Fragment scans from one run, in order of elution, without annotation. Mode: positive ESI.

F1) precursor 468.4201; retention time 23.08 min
Faint: 109.101. Moderate: 83.085, 97.101. Intense: 468.419.

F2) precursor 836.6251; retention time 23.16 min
Moderate: 836.621. Intense: 184.073.

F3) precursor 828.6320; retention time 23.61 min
Faint: 825.650. Moderate: 132.102. Intense: 104.107, 184.073, 828.633.

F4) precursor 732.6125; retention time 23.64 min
Faint: 95.085, 144.102. Moderate: 85.028, 732.611. Intense: 184.073.

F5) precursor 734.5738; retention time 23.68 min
Faint: 85.028. Moderate: 732.613, 734.572. Intense: 184.073.

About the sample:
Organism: Orbicella faveolata
Mass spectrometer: impact II
Preparation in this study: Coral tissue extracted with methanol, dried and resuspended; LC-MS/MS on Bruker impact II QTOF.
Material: coral tissue extract
Setting: ECA
Health: healthy (SCTLD absent)
Treatment: amoxicillin and epoxy
Time: Fall
Data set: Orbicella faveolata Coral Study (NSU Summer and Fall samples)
